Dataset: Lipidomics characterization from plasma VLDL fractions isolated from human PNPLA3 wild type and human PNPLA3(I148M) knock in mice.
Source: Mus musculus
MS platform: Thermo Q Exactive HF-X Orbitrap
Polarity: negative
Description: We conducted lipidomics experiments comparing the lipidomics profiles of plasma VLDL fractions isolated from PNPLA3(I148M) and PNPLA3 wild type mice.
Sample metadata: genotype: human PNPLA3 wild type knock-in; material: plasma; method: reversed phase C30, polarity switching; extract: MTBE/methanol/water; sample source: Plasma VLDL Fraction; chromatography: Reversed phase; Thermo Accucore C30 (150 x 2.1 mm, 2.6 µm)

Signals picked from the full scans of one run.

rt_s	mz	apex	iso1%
5	235.919	5.9e4	-
10	248.941	1.7e5	-
14	225.897	2.0e5	-
14	215.868	1.5e5	-
14	394.891	5.8e4	-
17	217.865	8.8e4	-
20	248.906	1.7e5	-
23	248.730	8.2e4	-
25	249.041	2.0e5	-
26	303.914	6.1e4	-
29	281.084	5.9e4	-
29	346.997	5.9e4	-
29	262.990	5.8e4	-
32	249.118	5.6e4	-
33	239.067	5.7e4	-
34	224.997	6.7e4	-
35	446.907	6.3e4	-
37	248.950	1.7e5	-
38	284.943	6.0e4	-
39	378.933	1.5e5	-
39	222.898	1.1e5	-
39	390.822	5.7e4	-
42	380.931	6.4e4	-
43	236.930	8.8e4	-
43	242.177	5.5e4	-
45	339.905	1.7e5	-
45	204.957	5.6e4	-
46	424.889	1.3e5	-
46	214.879	6.0e4	-
47	392.820	7.5e4	-
48	212.882	2.0e5	-
48	224.994	8.4e4	-
48	481.924	7.0e4	-
48	225.897	6.5e4	-
49	438.808	5.6e4	-
50	369.879	1.4e5	-
53	224.895	7.9e4	-
53	281.084	5.5e4	-
53	226.801	7.6e4	-
53	384.936	6.7e4	-
54	357.905	8.9e4	-
54	794.951	6.6e4	-
54	514.922	6.2e4	-
56	253.083	5.5e4	-
57	347.876	1.2e5	-
57	409.109	8.8e4	-
59	224.990	1.5e5	-
59	301.525	8.2e4	-
60	231.918	1.7e5	-
61	316.949	2.3e5	-
61	238.932	1.9e5	-
61	316.961	1.8e5	-
61	349.946	1.7e5	-
61	225.897	1.4e5	-
61	307.898	1.4e5	-
61	496.869	1.3e5	-
61	306.920	1.2e5	-
61	213.873	1.2e5	-
61	554.874	9.5e4	-
61	218.965	9.5e4	-
61	222.878	8.3e4	-
61	212.952	8.0e4	-
61	296.890	7.2e4	-
61	241.995	1.4e5	-
61	508.889	1.1e5	-
61	262.990	6.8e4	-
61	220.878	6.6e4	-
61	312.920	5.6e4	-
62	248.945	1.7e5	-
62	460.911	1.4e5	-
62	303.914	7.0e4	-
62	500.907	6.7e4	-
63	494.872	1.6e5	-
63	526.836	8.9e4	-
63	474.926	8.8e4	-
63	530.830	8.2e4	-
63	226.801	7.7e4	-
63	544.846	7.1e4	-
63	253.083	6.6e4	-
63	844.948	5.7e4	-
63	456.898	5.7e4	-
63	532.827	5.7e4	-
63	458.895	5.6e4	-
64	249.006	1.8e5	-
64	528.833	9.3e4	-
64	226.966	8.5e4	-
64	442.895	6.8e4	-
65	244.908	1.8e5	-
65	241.145	9.4e4	-
65	374.907	7.3e4	-
65	498.866	5.6e4	-
66	512.881	6.3e4	-
67	462.908	8.4e4	-
67	466.945	6.9e4	-
67	259.098	6.9e4	-
68	246.906	2.1e5	-
68	361.916	2.0e5	-
68	510.884	1.3e5	-
68	492.875	1.2e5	-
68	369.947	9.8e4	-
68	540.856	9.7e4	-
68	351.124	9.3e4	-
68	335.129	9.0e4	-
68	257.082	6.6e4	-
68	249.117	6.0e4	-
68	363.913	5.5e4	-
69	359.919	1.8e5	-
69	207.831	5.8e4	-
70	239.093	1.7e5	-
70	211.097	1.7e5	-
70	306.122	1.5e5	-
70	517.203	1.4e5	44
70	542.850	9.7e4	-
70	238.072	9.2e4	-
70	225.007	9.1e4	-
70	299.027	7.7e4	-
71	447.135	2.1e5	26
71	255.067	9.3e4	-
71	384.936	8.9e4	-
71	452.924	6.3e4	-
71	229.087	6.1e4	-
72	224.803	1.2e5	-
72	419.112	7.2e4	-
73	333.114	1.4e5	-
73	227.129	5.5e4	-
74	213.056	1.4e5	-
74	265.072	1.1e5	-
75	258.135	5.7e4	-
75	209.154	5.6e4	-
76	623.246	7.5e4	-
77	295.156	7.2e4	-
78	324.969	1.0e5	-
79	201.113	1.9e5	-
79	253.145	1.8e5	-
79	248.850	6.8e4	-
79	249.964	6.7e4	-
80	322.971	9.7e4	-
80	246.853	6.5e4	-
81	249.006	1.5e5	-
81	343.995	6.0e4	-
81	362.876	7.7e4	-
81	229.037	5.5e4	-
81	215.128	5.5e4	-
82	309.171	2.3e5	23
82	204.957	7.5e4	-
83	236.106	1.2e5	-
83	333.077	1.1e5	-
83	221.155	6.6e4	-
84	357.905	6.0e4	-
84	275.880	5.8e4	-
86	248.949	1.3e5	-
86	215.051	7.5e4	-
87	284.943	7.0e4	-
87	235.170	6.3e4	-
88	523.102	1.7e5	-
88	242.083	1.2e5	-
88	285.909	5.9e4	-
88	455.114	5.8e4	-
89	409.109	2.3e5	32
89	248.940	1.6e5	-
89	225.796	1.4e5	-
89	347.876	1.3e5	-
89	317.082	8.0e4	-
89	224.895	8.0e4	-
90	282.099	7.5e4	-
92	248.730	8.1e4	-
92	227.794	6.3e4	-
92	249.214	6.1e4	-
94	221.801	2.1e5	-
94	224.986	9.8e4	-
96	293.140	1.1e5	-
96	356.914	6.1e4	-
97	331.973	6.2e4	-
98	249.002	1.6e5	-
98	235.919	5.5e4	-
98	446.907	6.9e4	-
98	229.038	6.1e4	-
100	289.088	9.3e4	-
102	222.898	1.3e5	-
104	359.903	5.7e4	-
106	233.155	5.8e4	-
106	248.941	1.8e5	-
110	248.945	1.9e5	-
111	249.007	1.7e5	-
111	411.104	6.3e4	-
113	230.956	9.7e4	-
113	248.830	6.2e4	-
115	248.906	2.3e5	-
115	309.174	1.5e5	-
116	279.164	1.1e5	-
118	248.941	1.9e5	-
119	236.930	9.0e4	-
119	362.876	6.2e4	-
120	446.907	5.6e4	-
121	346.146	9.7e4	-
121	550.945	8.2e4	-
121	250.160	5.6e4	-
121	534.931	5.6e4	-
123	249.964	6.4e4	-
123	248.929	6.0e4	-
